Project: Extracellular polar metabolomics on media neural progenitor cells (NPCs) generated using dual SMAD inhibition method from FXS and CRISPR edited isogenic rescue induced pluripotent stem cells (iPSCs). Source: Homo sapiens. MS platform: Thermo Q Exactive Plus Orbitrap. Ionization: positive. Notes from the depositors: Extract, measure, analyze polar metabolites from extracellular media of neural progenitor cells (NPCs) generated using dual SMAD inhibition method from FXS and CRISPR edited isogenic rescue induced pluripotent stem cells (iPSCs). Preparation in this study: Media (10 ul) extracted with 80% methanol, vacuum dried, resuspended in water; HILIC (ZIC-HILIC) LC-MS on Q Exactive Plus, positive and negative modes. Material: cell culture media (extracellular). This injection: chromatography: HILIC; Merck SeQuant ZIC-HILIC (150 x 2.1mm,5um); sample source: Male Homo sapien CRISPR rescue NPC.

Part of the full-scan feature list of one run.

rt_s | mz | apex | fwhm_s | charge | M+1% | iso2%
393 | 135.092 | 1.3e5 | 86 | - | - | -
393 | 152.082 | 1.1e5 | 34 | - | - | -
393 | 185.165 | 9.7e4 | 39 | - | - | -
393 | 172.097 | 9.0e4 | 37 | - | - | -
393 | 196.097 | 8.7e4 | 17 | - | - | -
393 | 166.064 | 6.5e4 | 10 | - | - | -
393 | 155.137 | 6.2e4 | 13 | - | - | -
393 | 147.055 | 6.1e4 | 9 | - | - | -
394 | 210.196 | 2.4e5 | 89 | - | - | -
394 | 159.149 | 1.9e5 | 106 | - | - | -
394 | 121.076 | 1.5e5 | 83 | - | - | -
394 | 190.097 | 1.0e5 | 44 | - | - | -
394 | 296.145 | 9.3e4 | 7 | - | - | -
394 | 163.108 | 9.1e4 | 34 | - | - | -
396 | 124.041 | 2.3e5 | 56 | - | - | -
396 | 150.112 | 1.3e5 | 39 | - | - | -
396 | 163.098 | 1.1e5 | 81 | - | - | -
396 | 222.123 | 1.1e5 | 41 | - | - | -
397 | 91.055 | 2.8e5 | 9 | - | - | -
397 | 132.066 | 1.0e5 | 20 | - | - | -
399 | 160.034 | 3.4e5 | 11 | - | - | -
399 | 220.093 | 1.6e5 | 19 | - | - | -
399 | 131.082 | 1.1e5 | 23 | - | - | -
399 | 228.134 | 8.1e4 | 9 | - | - | -
399 | 94.045 | 7.2e4 | 9 | - | - | -
399 | 82.066 | 5.6e4 | 10 | - | - | -
400 | 116.063 | 4.4e5 | 13 | - | - | -
400 | 182.092 | 2.7e5 | 24 | - | - | -
400 | 368.166 | 2.3e5 | 10 | - | - | -
400 | 283.131 | 2.3e5 | 16 | - | - | -
400 | 279.159 | 1.4e5 | 46 | - | - | -
400 | 156.149 | 1.1e5 | 47 | - | - | -
400 | 89.071 | 9.6e4 | 21 | - | - | -
400 | 249.144 | 9.0e4 | 23 | - | - | -
400 | 275.101 | 8.7e4 | 6 | - | - | -
400 | 119.086 | 7.6e4 | 14 | - | - | -
400 | 169.072 | 6.5e4 | 10 | - | - | -
401 | 172.116 | 3.9e5 | 100 | - | - | -
401 | 140.068 | 3.7e5 | 17 | - | - | -
401 | 130.123 | 3.1e5 | 94 | - | - | -
401 | 194.048 | 3.0e5 | 14 | - | - | -
401 | 142.086 | 2.1e5 | 13 | - | - | -
401 | 230.140 | 1.8e5 | 94 | - | - | -
401 | 294.129 | 1.3e5 | 11 | - | - | -
401 | 71.062 | 1.2e5 | 27 | - | - | -
401 | 315.205 | 1.1e5 | 9 | - | - | -
401 | 192.138 | 9.3e4 | 100 | - | - | -
401 | 390.148 | 9.1e4 | 9 | - | - | -
403 | 79.042 | 2.3e5 | 39 | - | - | -
403 | 140.071 | 1.2e5 | 91 | - | - | -
403 | 213.159 | 1.1e5 | 54 | - | - | -
403 | 224.091 | 1.1e5 | 20 | - | - | -
403 | 175.086 | 8.5e4 | 30 | - | - | -
403 | 178.097 | 8.1e4 | 16 | - | - | -
403 | 161.071 | 7.8e4 | 26 | - | - | -
403 | 168.102 | 7.7e4 | 17 | - | - | -
403 | 363.089 | 7.7e4 | 7 | - | - | -
404 | 327.158 | 3.1e5 | 11 | - | - | -
404 | 198.112 | 2.8e5 | 20 | - | - | -
404 | 98.060 | 2.5e5 | 17 | - | - | -
404 | 138.053 | 2.4e5 | 17 | - | - | -
404 | 126.091 | 2.0e5 | 19 | - | - | -
404 | 225.144 | 1.9e5 | 40 | - | - | -
404 | 222.112 | 1.6e5 | 57 | - | - | -
404 | 268.186 | 1.5e5 | 26 | - | - | -
404 | 185.128 | 1.4e5 | 87 | - | - | -
404 | 450.154 | 1.3e5 | 9 | - | - | -
404 | 273.121 | 9.9e4 | 41 | - | - | -
404 | 456.159 | 9.5e4 | 10 | - | - | -
406 | 180.102 | 5.1e5 | 23 | - | - | -
406 | 128.071 | 4.1e5 | 24 | - | - | -
406 | 116.111 | 3.8e5 | 10 | - | - | -
406 | 434.176 | 1.9e5 | 14 | - | - | -
406 | 335.091 | 1.4e5 | 7 | - | - | -
406 | 278.247 | 1.0e5 | 19 | - | - | -
406 | 171.145 | 9.9e4 | 10 | - | - | -
406 | 365.105 | 9.8e4 | 31 | - | - | -
406 | 206.081 | 9.6e4 | 16 | - | - | -
406 | 161.128 | 9.5e4 | 27 | - | - | -
406 | 209.149 | 9.4e4 | 70 | - | - | -
406 | 248.233 | 9.0e4 | 51 | - | - | -
406 | 215.103 | 8.1e4 | 17 | - | - | -
407 | 255.155 | 3.1e5 | 31 | - | - | -
407 | 191.186 | 1.9e5 | 30 | - | - | -
407 | 175.119 | 1.6e5 | 19 | - | - | -
407 | 344.133 | 1.3e5 | 13 | - | - | -
407 | 198.089 | 1.3e5 | 7 | - | - | -
407 | 208.097 | 1.2e5 | 26 | - | - | -
407 | 71.063 | 1.2e5 | 7 | - | - | -
407 | 160.076 | 1.2e5 | 20 | - | - | -
407 | 193.133 | 1.2e5 | 103 | - | - | -
407 | 118.134 | 1.0e5 | 67 | - | - | -
407 | 178.086 | 1.0e5 | 29 | - | - | -
407 | 500.187 | 9.5e4 | 10 | - | - | -
407 | 223.108 | 9.4e4 | 37 | - | - | -
407 | 244.097 | 8.0e4 | 20 | - | - | -
407 | 108.081 | 7.0e4 | 16 | - | - | -
408 | 111.044 | 2.2e5 | 14 | - | - | -
408 | 150.077 | 2.2e5 | 33 | - | - | -
408 | 294.202 | 1.8e5 | 40 | - | - | -
408 | 175.144 | 1.6e5 | 63 | - | - | -
408 | 216.123 | 1.4e5 | 16 | - | - | -
408 | 239.160 | 1.4e5 | 49 | - | - | -
408 | 286.103 | 1.3e5 | 20 | - | - | -
408 | 83.050 | 1.2e5 | 14 | - | - | -
408 | 274.107 | 1.2e5 | 13 | - | - | -
408 | 204.063 | 1.2e5 | 10 | - | - | -
408 | 117.139 | 1.0e5 | 39 | - | - | -
408 | 216.084 | 1.0e5 | 11 | - | - | -
408 | 260.091 | 1.0e5 | 10 | - | - | -
408 | 150.091 | 8.6e4 | 13 | - | - | -
408 | 202.155 | 8.3e4 | 27 | - | - | -
410 | 183.078 | 1.4e5 | 19 | - | - | -
410 | 103.055 | 1.2e5 | 10 | - | - | -
410 | 252.191 | 8.3e4 | 56 | - | - | -
410 | 107.049 | 8.1e4 | 10 | - | - | -
411 | 260.058 | 1.4e5 | 14 | - | - | -
411 | 94.065 | 1.1e5 | 87 | - | - | -
411 | 212.084 | 1.1e5 | 27 | - | - | -
411 | 388.253 | 1.1e5 | 84 | - | - | -
411 | 164.070 | 9.0e4 | 27 | - | - | -
411 | 223.144 | 7.0e4 | 16 | - | - | -
413 | 121.065 | 4.9e5 | 17 | - | - | -
413 | 201.123 | 3.1e5 | 234 | - | - | -
413 | 180.079 | 2.2e5 | 17 | - | - | -
413 | 290.102 | 1.7e5 | 14 | - | - | -
413 | 264.191 | 1.4e5 | 54 | - | - | -
413 | 280.186 | 1.4e5 | 37 | - | - | -
413 | 125.082 | 1.3e5 | 110 | - | - | -
413 | 158.165 | 1.1e5 | 16 | - | - | -
413 | 152.082 | 8.9e4 | 41 | - | - | -
413 | 300.201 | 8.9e4 | 43 | - | - | -
413 | 172.144 | 7.7e4 | 11 | - | - | -
413 | 261.054 | 7.2e4 | 11 | - | - | -
413 | 192.102 | 6.6e4 | 10 | - | - | -
413 | 215.094 | 6.2e4 | 6 | - | - | -
414 | 122.071 | 1.8e5 | 73 | - | - | -
414 | 119.118 | 1.6e5 | 87 | - | - | -
414 | 205.097 | 1.1e5 | 11 | - | - | -
414 | 160.181 | 1.1e5 | 43 | - | - | -
414 | 126.066 | 8.6e4 | 14 | - | - | -
416 | 146.165 | 5.0e5 | 86 | - | - | -
416 | 179.154 | 4.9e5 | 23 | - | - | -
416 | 73.077 | 4.4e5 | 21 | - | - | -
416 | 98.072 | 4.4e5 | 46 | - | - | -
416 | 143.081 | 3.7e5 | 87 | - | - | -
416 | 246.112 | 3.0e5 | 19 | - | - | -
416 | 169.097 | 2.9e5 | 126 | - | - | -
416 | 228.102 | 2.9e5 | 17 | - | - | -
416 | 142.097 | 2.8e5 | 33 | - | - | -
416 | 255.101 | 2.2e5 | 11 | - | - | -
416 | 146.154 | 2.1e5 | 17 | - | - | -
416 | 132.149 | 1.8e5 | 30 | - | - | -
416 | 118.091 | 1.7e5 | 64 | - | - | -
416 | 167.118 | 1.7e5 | 49 | - | - | -
416 | 76.076 | 1.6e5 | 138 | - | - | -
416 | 194.092 | 1.4e5 | 87 | - | - | -
416 | 138.055 | 1.1e5 | 73 | - | - | -
416 | 185.165 | 1.1e5 | 63 | - | - | -
416 | 122.086 | 9.4e4 | 9 | - | - | -
416 | 239.248 | 8.8e4 | 46 | - | - | -
416 | 164.092 | 8.7e4 | 31 | - | - | -
416 | 178.097 | 8.5e4 | 10 | - | - | -
416 | 212.106 | 8.1e4 | 10 | - | - | -
416 | 189.113 | 7.9e4 | 9 | - | - | -
416 | 128.082 | 7.3e4 | 19 | - | - | -
416 | 188.139 | 6.8e4 | 19 | - | - | -
416 | 236.139 | 6.1e4 | 6 | - | - | -
417 | 204.123 | 2.4e5 | 16 | - | - | -
417 | 125.107 | 1.9e5 | 100 | - | - | -
417 | 99.056 | 1.5e5 | 99 | - | - | -
417 | 158.117 | 1.3e5 | 83 | - | - | -
417 | 189.160 | 1.2e5 | 76 | - | - | -
417 | 144.138 | 1.2e5 | 76 | - | - | -
417 | 200.139 | 7.7e4 | 33 | - | - | -
418 | 114.103 | 4.9e5 | 87 | - | - | -
418 | 247.166 | 4.8e5 | 100 | - | - | -
418 | 118.082 | 2.0e5 | 24 | - | - | -
418 | 140.082 | 2.0e5 | 44 | - | - | -
418 | 128.090 | 1.3e5 | 20 | - | - | -
418 | 112.095 | 9.6e4 | 64 | - | - | -
418 | 196.144 | 7.4e4 | 29 | - | - | -
420 | 229.154 | 1.7e5 | 14 | - | - | -
420 | 118.090 | 1.5e5 | 44 | - | - | -
420 | 360.179 | 1.2e5 | 19 | - | - | -
420 | 365.157 | 1.1e5 | 21 | - | - | -
420 | 153.122 | 1.1e5 | 30 | - | - | -
420 | 82.066 | 8.7e4 | 20 | - | - | -
420 | 89.071 | 8.5e4 | 44 | - | - | -
420 | 541.262 | 7.1e4 | 14 | - | - | -
420 | 515.161 | 6.7e4 | 13 | - | - | -
420 | 259.190 | 4.7e4 | 10 | - | - | -
421 | 162.091 | 2.7e5 | 7 | - | - | -
421 | 200.184 | 1.1e5 | 130 | - | - | -
421 | 122.006 | 6.0e4 | 10 | - | - | -
423 | 89.079 | 4.5e5 | 87 | - | - | -
423 | 178.133 | 2.4e5 | 44 | - | - | -
423 | 143.154 | 1.9e5 | 71 | - | - | -
423 | 82.014 | 1.3e5 | 91 | - | - | -
423 | 105.074 | 1.1e5 | 56 | - | - | -
